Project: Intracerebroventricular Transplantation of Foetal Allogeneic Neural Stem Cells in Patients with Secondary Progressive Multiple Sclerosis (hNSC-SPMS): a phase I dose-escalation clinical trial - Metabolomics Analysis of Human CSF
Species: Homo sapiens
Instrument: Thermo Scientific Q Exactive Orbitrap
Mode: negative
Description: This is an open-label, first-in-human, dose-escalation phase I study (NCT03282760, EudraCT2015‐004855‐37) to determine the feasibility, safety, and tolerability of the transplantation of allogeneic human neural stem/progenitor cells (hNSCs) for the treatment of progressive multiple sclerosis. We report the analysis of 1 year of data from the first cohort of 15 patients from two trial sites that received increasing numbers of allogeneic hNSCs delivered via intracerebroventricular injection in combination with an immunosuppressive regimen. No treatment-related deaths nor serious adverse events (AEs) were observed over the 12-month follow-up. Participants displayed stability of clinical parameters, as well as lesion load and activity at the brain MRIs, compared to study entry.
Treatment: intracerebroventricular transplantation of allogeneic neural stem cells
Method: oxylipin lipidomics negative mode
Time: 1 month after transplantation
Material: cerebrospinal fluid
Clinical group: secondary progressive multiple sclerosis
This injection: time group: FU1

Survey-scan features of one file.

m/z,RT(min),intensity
168.019,6.29,1.9e4
258.125,6.29,1.9e4
226.098,6.30,2.5e4
267.135,6.30,2.5e4
214.108,6.30,2.1e4
262.120,6.30,1.9e4
208.097,6.31,2.7e4
196.072,6.31,2.4e4
511.116,6.31,2.3e4
463.234,6.31,2.0e4
595.099,6.31,2.0e4
258.135,6.31,1.9e4
179.045,6.31,2.2e4
134.011,6.32,2.2e4
226.119,6.33,2.6e4
202.073,6.33,2.0e4
163.070,6.33,2.5e4
219.077,6.33,2.3e4
172.038,6.33,2.2e4
190.087,6.33,2.1e4
205.061,6.33,2.0e4
435.082,6.33,1.9e4
196.051,6.34,2.4e4
233.129,6.34,2.5e4
159.019,6.34,2.3e4
136.076,6.34,2.1e4
447.064,6.34,2.1e4
189.085,6.34,2.0e4
191.101,6.34,2.0e4
253.119,6.35,2.8e4
187.051,6.36,2.7e4
128.012,6.36,2.4e4
198.124,6.36,2.1e4
256.130,6.36,2.1e4
270.154,6.36,1.9e4
112.075,6.37,2.4e4
160.039,6.38,1.9e4
142.015,6.38,2.1e4
263.140,6.38,2.0e4
192.085,6.38,2.0e4
224.104,6.39,2.3e4
115.014,6.39,2.2e4
132.032,6.39,2.1e4
287.151,6.39,1.9e4
148.014,6.40,2.5e4
511.116,6.40,2.3e4
255.125,6.40,1.9e4
166.069,6.40,1.9e4
463.234,6.40,1.9e4
238.119,6.41,3.0e4
202.108,6.41,2.3e4
278.151,6.41,2.2e4
215.082,6.41,2.2e4
186.041,6.42,2.8e4
212.103,6.42,2.0e4
190.081,6.42,1.9e4
262.120,6.42,2.2e4
171.043,6.43,2.7e4
209.083,6.43,2.7e4
141.055,6.43,2.2e4
148.058,6.43,2.6e4
225.160,6.43,2.5e4
168.043,6.43,2.2e4
233.093,6.45,2.4e4
189.041,6.45,2.3e4
248.104,6.45,2.2e4
213.124,6.45,2.1e4
196.051,6.45,1.9e4
161.054,6.46,2.4e4
191.101,6.46,2.4e4
253.119,6.46,2.2e4
266.151,6.46,2.1e4
220.072,6.47,2.3e4
157.076,6.47,2.0e4
122.011,6.47,2.8e4
202.073,6.47,2.3e4
201.103,6.48,2.1e4
126.018,6.49,2.4e4
189.085,6.49,2.3e4
191.057,6.49,2.2e4
114.074,6.50,2.0e4
172.038,6.51,2.3e4
215.009,6.51,2.3e4
129.032,6.51,6.8e4
160.062,6.51,2.8e4
215.057,6.52,2.0e4
205.061,6.53,2.4e4
117.008,6.53,2.2e4
108.008,6.53,2.1e4
196.051,6.53,2.4e4
248.104,6.53,2.0e4
211.098,6.53,1.9e4
179.045,6.54,2.5e4
120.008,6.54,2.4e4
567.088,6.54,2.0e4
170.118,6.55,2.8e4
176.071,6.55,2.7e4
233.129,6.55,2.5e4
226.119,6.55,2.5e4
112.075,6.55,2.4e4
278.151,6.55,2.3e4
115.014,6.55,2.1e4
132.032,6.56,2.3e4
211.073,6.56,2.3e4
171.043,6.56,2.6e4
252.135,6.56,2.4e4
746.139,6.56,1.9e4
190.087,6.57,2.2e4
196.072,6.57,2.1e4
189.085,6.58,1.9e4
267.135,6.58,2.3e4
202.073,6.58,2.2e4
166.069,6.59,2.0e4
248.104,6.60,2.4e4
231.114,6.61,2.3e4
126.018,6.61,2.0e4
162.019,6.61,1.9e4
186.030,6.61,1.9e4
200.046,6.63,2.4e4
115.014,6.63,2.1e4
159.019,6.64,2.3e4
190.081,6.64,2.1e4
150.012,6.64,3.2e4
224.104,6.64,2.0e4
193.051,6.65,2.2e4
235.145,6.66,2.5e4
258.125,6.66,2.0e4
127.039,6.67,2.4e4
225.160,6.67,2.2e4
136.076,6.67,2.1e4
146.046,6.68,2.0e4
174.041,6.68,1.9e4
225.089,6.69,2.2e4
205.061,6.69,2.3e4
132.032,6.69,2.2e4
126.018,6.69,2.1e4
230.130,6.70,1.9e4
228.078,6.71,2.5e4
215.057,6.71,1.9e4
156.019,6.71,2.6e4
163.070,6.71,2.4e4
219.077,6.71,2.3e4
191.057,6.72,2.4e4
161.054,6.72,2.3e4
142.015,6.72,2.1e4
211.073,6.73,2.8e4
220.072,6.73,2.5e4
162.019,6.73,2.2e4
267.135,6.73,2.1e4
233.093,6.73,2.0e4
214.109,6.75,2.3e4
212.104,6.75,2.5e4
193.051,6.75,2.4e4
157.076,6.75,2.3e4
258.135,6.75,1.9e4
148.059,6.76,2.4e4
155.090,6.76,2.3e4
258.125,6.76,2.1e4
136.076,6.76,2.1e4
191.101,6.76,2.0e4
168.043,6.76,2.0e4
231.114,6.77,2.2e4
132.032,6.77,1.9e4
159.019,6.77,2.4e4
126.018,6.77,2.3e4
108.008,6.77,2.3e4
229.073,6.78,2.7e4
166.069,6.78,2.0e4
141.055,6.78,2.0e4
156.019,6.79,2.4e4
127.039,6.79,2.2e4
202.073,6.79,2.1e4
214.062,6.79,2.5e4
205.061,6.79,2.3e4
186.041,6.79,2.3e4
115.014,6.79,2.0e4
192.085,6.80,2.3e4
215.057,6.80,1.9e4
238.120,6.81,2.5e4
190.081,6.81,2.2e4
262.120,6.81,2.0e4
132.032,6.82,2.3e4
204.097,6.83,2.0e4
256.130,6.84,2.1e4
160.062,6.85,2.4e4
196.072,6.86,2.3e4
112.075,6.86,2.2e4
194.047,6.86,2.8e4
248.104,6.87,2.2e4
171.043,6.88,2.5e4
201.103,6.88,2.1e4
239.103,6.88,2.0e4
165.020,6.88,1.9e4
168.019,6.89,2.2e4
117.008,6.89,2.1e4
190.081,6.89,2.0e4
142.015,6.90,2.2e4
127.039,6.92,2.6e4
223.073,6.92,2.0e4
141.055,6.92,1.9e4
212.104,6.95,2.3e4
267.135,6.96,2.5e4
114.074,6.96,2.4e4
